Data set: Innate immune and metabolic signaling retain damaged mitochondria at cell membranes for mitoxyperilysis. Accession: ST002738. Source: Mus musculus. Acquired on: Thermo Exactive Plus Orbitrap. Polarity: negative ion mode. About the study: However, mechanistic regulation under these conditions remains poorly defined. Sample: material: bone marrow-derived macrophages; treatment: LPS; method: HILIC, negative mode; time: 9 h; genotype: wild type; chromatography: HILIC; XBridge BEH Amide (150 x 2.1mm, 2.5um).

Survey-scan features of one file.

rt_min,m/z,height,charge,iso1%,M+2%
12.90,290.088,1.1e5,-,-,-
12.90,203.051,7.6e4,-,-,-
12.90,340.224,7.5e4,-,-,-
12.90,352.143,5.7e4,-,-,-
12.95,263.023,3.4e5,1,10,-
12.95,205.017,2.3e5,-,-,-
12.95,259.129,1.3e5,-,-,-
12.95,669.488,6.8e4,-,-,-
12.95,583.289,5.2e4,-,-,-
12.95,210.931,4.6e4,-,-,-
12.99,241.119,5.5e5,1,9,-
12.99,557.310,4.9e5,1,26,-
12.99,262.060,4.8e5,1,8,35
12.99,411.108,4.5e5,1,17,29
12.99,226.968,2.2e5,-,-,-
12.99,89.015,1.4e5,-,-,-
12.99,298.070,1.0e5,-,-,-
12.99,229.048,1.0e5,-,-,-
12.99,313.132,8.6e4,-,-,-
12.99,682.312,8.4e4,-,-,-
12.99,89.047,7.6e4,-,-,-
12.99,633.512,4.7e4,-,-,-
13.03,526.165,4.2e5,1,25,-
13.03,257.089,1.6e5,1,13,-
13.03,125.047,4.4e4,-,-,-
13.07,838.011,4.4e4,-,-,-
13.11,89.002,7.8e4,-,-,-
13.11,180.053,6.1e4,-,-,-
13.19,130.051,3.3e5,-,-,-
13.19,461.208,1.1e5,-,-,-
13.19,108.020,9.8e4,-,-,-
13.19,160.061,7.3e4,-,-,-
13.19,837.345,6.7e4,-,-,-
13.19,127.040,4.6e4,-,-,-
13.19,205.108,4.4e4,-,-,-
13.19,99.045,4.2e4,-,-,-
13.23,295.112,3.2e5,-,-,-
13.23,136.034,2.8e5,-,-,-
13.23,266.959,1.5e5,-,-,-
13.23,498.341,1.2e5,-,-,-
13.23,208.062,1.2e5,-,-,-
13.23,275.103,1.1e5,-,-,-
13.23,125.946,7.6e4,-,-,-
13.23,305.117,6.6e4,-,-,-
13.23,731.504,5.2e4,-,-,-
13.23,367.163,4.6e4,-,-,-
13.27,535.154,1.5e5,-,-,-
13.27,330.069,1.3e5,-,-,-
13.27,363.061,1.3e5,-,-,-
13.27,339.079,1.1e5,-,-,-
13.27,98.025,7.5e4,-,-,-
13.27,399.061,7.2e4,-,-,-
13.27,163.026,7.1e4,-,-,-
13.27,114.056,6.2e4,-,-,-
13.31,283.068,2.4e5,-,-,-
13.31,215.033,1.6e5,-,-,-
13.31,267.025,1.5e5,-,-,-
13.31,365.091,9.6e4,-,-,-
13.31,471.082,8.9e4,-,-,-
13.31,233.060,7.6e4,-,-,-
13.31,267.196,5.2e4,-,-,-
13.35,263.140,7.9e5,1,13,-
13.35,192.034,5.7e5,1,4,-
13.35,366.159,2.7e5,-,-,-
13.35,267.119,2.0e5,-,-,-
13.35,108.902,7.7e4,-,-,-
13.35,89.033,6.3e4,-,-,-
13.38,139.985,1.7e5,-,-,-
13.38,266.957,1.3e5,-,-,-
13.38,222.968,8.2e4,-,-,-
13.38,312.095,8.1e4,-,-,-
13.38,482.254,6.8e4,2,94,-
13.38,217.030,6.2e4,-,-,-
13.38,155.911,4.9e4,-,-,-
13.42,557.331,1.1e6,1,25,3
13.42,279.148,3.0e5,-,-,-
13.42,269.073,2.1e5,1,30,-
13.42,174.077,1.5e5,-,-,-
13.42,189.034,8.9e4,-,-,-
13.42,92.025,6.5e4,-,-,-
13.42,180.034,6.3e4,-,-,-
13.42,748.928,6.3e4,-,-,-
13.42,150.056,6.1e4,-,-,-
13.42,90.030,5.0e4,-,-,-
13.42,263.060,4.8e4,-,-,-
13.46,749.936,3.1e5,2,92,-
13.46,334.123,2.5e5,-,-,-
13.46,134.023,2.0e5,-,-,-
13.46,216.088,1.5e5,-,-,-
13.46,281.145,1.2e5,-,-,-
13.46,136.028,1.0e5,-,-,-
13.46,267.009,6.6e4,-,-,-
13.46,172.829,6.1e4,-,-,-
13.46,266.985,5.5e4,-,-,-
13.50,73.029,6.7e5,-,-,-
13.50,291.102,2.3e5,-,-,-
13.50,91.633,1.2e5,-,-,-
13.54,163.839,1.1e6,-,-,-
13.54,267.189,1.5e5,-,-,-
13.54,266.959,1.5e5,-,-,-
